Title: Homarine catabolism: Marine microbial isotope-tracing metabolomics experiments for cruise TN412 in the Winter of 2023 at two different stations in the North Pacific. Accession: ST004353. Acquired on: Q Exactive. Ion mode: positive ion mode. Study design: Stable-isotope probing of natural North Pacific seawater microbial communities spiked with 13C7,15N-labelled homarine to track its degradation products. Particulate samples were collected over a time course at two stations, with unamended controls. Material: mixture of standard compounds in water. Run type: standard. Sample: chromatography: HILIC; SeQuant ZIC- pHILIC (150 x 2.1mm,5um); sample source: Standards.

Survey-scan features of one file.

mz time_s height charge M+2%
77.039 1188 6.3e4 - -
337.899 1188 3.7e4 - -
400.895 1189 3.2e4 - -
196.961 1190 3.9e4 - -
154.948 1190 2.3e4 - -
650.884 1191 2.4e4 - -
124.051 1192 3.7e4 - -
125.096 1192 2.2e4 - -
109.102 1195 3.5e4 - -
353.936 1195 3.0e4 - -
173.081 1195 2.2e4 - -
113.110 1197 4.9e4 - -
163.075 1197 3.5e4 - -
240.998 1197 2.5e4 - -
94.546 1199 9.1e4 - -
157.029 1199 2.5e4 - -
186.185 1199 2.2e4 - -
151.112 1200 2.7e4 - -
171.102 1200 2.3e4 - -
136.997 1200 2.3e4 - -
77.039 1201 6.3e4 - -
140.997 1201 2.7e4 - -
96.958 1201 2.2e4 - -
114.956 1202 5.3e4 - -
112.087 1202 2.2e4 - -
129.077 1203 3.5e4 - -
240.142 1204 3.1e4 - -
255.985 1204 2.2e4 - -
123.117 1204 2.7e4 - -
98.061 1204 2.3e4 - -
100.040 1204 2.2e4 - -
75.100 1205 4.8e4 - -
182.024 1205 2.5e4 - -
90.526 1206 3.1e4 - -
116.002 1207 6.6e4 - -
96.081 1207 3.9e4 - -
143.107 1207 2.2e4 - -
605.892 1208 3.1e4 - -
99.041 1208 2.5e4 - -
178.014 1209 2.2e4 - -
95.546 1210 2.3e4 - -
112.051 1215 2.8e4 - -
102.034 1216 3.6e4 - -
138.027 1216 2.8e4 - -
307.957 1216 2.6e4 - -
169.122 1217 2.8e4 - -
215.972 1217 2.2e4 - -
91.543 1218 6.2e4 - -
731.853 1219 2.3e4 - -
142.048 1219 2.2e4 - -
183.102 1219 2.2e4 - -
232.984 1220 2.7e4 - -
83.039 1220 2.5e4 - -
217.006 1221 4.4e4 - -
99.532 1222 2.5e4 - -
320.109 1223 2.2e4 - -
94.546 1226 9.8e4 - -
240.986 1227 2.8e4 - -
111.081 1227 2.3e4 - -
117.989 1228 2.7e4 - -
496.917 1228 2.3e4 - -
216.969 1230 3.0e4 - -
186.185 1232 2.3e4 - -
116.989 1235 7.5e4 - -
91.543 1235 5.1e4 - -
94.546 1236 9.6e4 - -
142.048 1236 2.4e4 - -
280.002 1240 2.5e4 - -
85.077 1241 2.3e4 - -
710.879 1243 2.2e4 - -
475.935 1245 2.7e4 - -
307.956 1245 2.7e4 - -
94.546 1246 1.1e5 - -
73.532 1246 4.2e4 - -
112.062 1246 5.4e4 - -
280.999 1248 2.5e4 - -
734.853 1249 2.6e4 - -
142.086 1249 2.5e4 - -
142.048 1249 2.3e4 - -
219.047 1250 5.7e4 - -
140.997 1250 2.3e4 - -
77.039 1251 7.8e4 - -
160.023 1251 4.7e4 - -
129.077 1251 3.8e4 - -
142.996 1251 2.9e4 - -
110.097 1251 2.2e4 - -
134.999 1252 5.3e4 - -
216.095 1253 6.6e4 - -
90.526 1253 3.0e4 - -
219.990 1253 2.5e4 - -
94.547 1254 8.2e4 - -
353.936 1254 2.7e4 - -
97.065 1254 2.6e4 - -
142.123 1254 2.5e4 - -
213.077 1254 2.4e4 - -
178.986 1255 3.4e4 - -
650.884 1256 2.2e4 - -
83.038 1257 4.7e4 - -
101.028 1257 3.8e4 - -
241.155 1258 3.7e4 - -
83.039 1258 2.5e4 - -
212.938 1259 2.4e4 - -
77.039 1260 6.0e4 - -
73.532 1260 4.1e4 - -
98.978 1260 2.5e4 - -
191.957 1260 2.2e4 - -
91.543 1261 7.6e4 - -
140.107 1261 2.3e4 - -
339.264 1262 2.2e4 - -
113.060 1262 2.2e4 - -
164.971 1263 2.3e4 - -
150.027 1264 3.2e4 - -
127.075 1264 3.0e4 - -
544.939 1264 3.0e4 - -
218.003 1265 5.6e4 - -
103.051 1265 4.9e4 - -
143.107 1265 2.4e4 - -
105.045 1266 3.3e4 - -
140.997 1266 2.5e4 - -
132.966 1267 4.4e4 - -
195.088 1267 2.3e4 - -
605.892 1268 3.3e4 - -
101.028 1268 3.2e4 - -
398.968 1272 2.4e4 - -
234.134 1272 2.4e4 - -
83.536 1273 5.1e4 - -
77.039 1274 5.5e4 - -
94.546 1274 9.1e4 - -
171.102 1277 2.6e4 - -
154.948 1278 2.3e4 - -
142.048 1278 2.2e4 - -
525.894 1280 2.2e4 - -
257.987 1281 2.2e4 - -
253.965 1282 2.4e4 - -
140.997 1282 2.4e4 - -
120.973 1283 6.8e4 - -
87.092 1283 5.6e4 - -
117.066 1283 4.8e4 - -
110.072 1283 4.6e4 - -
97.077 1283 4.2e4 - -
101.071 1283 3.6e4 - -
160.097 1283 3.4e4 - -
114.067 1283 3.3e4 - -
69.045 1283 3.3e4 - -
140.021 1283 3.2e4 - -
219.990 1283 3.0e4 - -
136.062 1283 3.0e4 - -
140.082 1283 2.7e4 - -
272.970 1283 2.6e4 - -
126.066 1283 2.4e4 - -
186.185 1283 2.4e4 - -
89.108 1283 2.3e4 - -
76.076 1283 2.2e4 - -
114.559 1284 3.0e4 - -
64.017 1284 2.8e4 - -
163.033 1284 2.5e4 - -
120.056 1286 2.9e4 - -
201.030 1288 3.6e4 - -
185.117 1288 2.2e4 - -
123.117 1289 2.6e4 - -
231.983 1292 9.6e4 - -
328.978 1293 2.3e4 - -
238.988 1295 7.1e4 - -
128.082 1295 2.2e4 - -
94.546 1296 8.7e4 - -
240.986 1296 2.5e4 - -
604.895 1297 2.7e4 - -
112.087 1297 2.5e4 - -
307.956 1298 2.4e4 - -
222.112 1299 2.5e4 - -
543.941 1300 2.7e4 - -
125.096 1300 2.5e4 - -
731.852 1300 2.4e4 - -
166.071 1301 4.7e4 - -
221.023 1302 4.4e4 - -
438.998 1302 2.2e4 - -
144.982 1302 1.4e5 - -
139.988 1302 3.9e4 - -
167.068 1303 4.3e4 - -
280.002 1304 2.2e4 - -
268.993 1305 2.7e4 - -
111.056 1309 4.5e4 - -
207.073 1310 2.8e4 - -
138.027 1312 3.5e4 - -
77.039 1313 4.1e4 - -
320.109 1315 2.5e4 - -
94.546 1316 9.1e4 - -
182.078 1316 5.1e4 - -
115.964 1316 2.4e4 - -
148.097 1316 2.3e4 - -
180.044 1317 5.5e4 - -
272.970 1318 2.7e4 - -
245.020 1319 2.4e4 - -
95.025 1324 3.6e4 - -
193.002 1324 2.7e4 - -
156.991 1325 3.1e4 - -
199.181 1326 3.1e4 - -
77.039 1327 4.0e4 - -
94.546 1328 9.7e4 - -
142.123 1328 2.2e4 - -
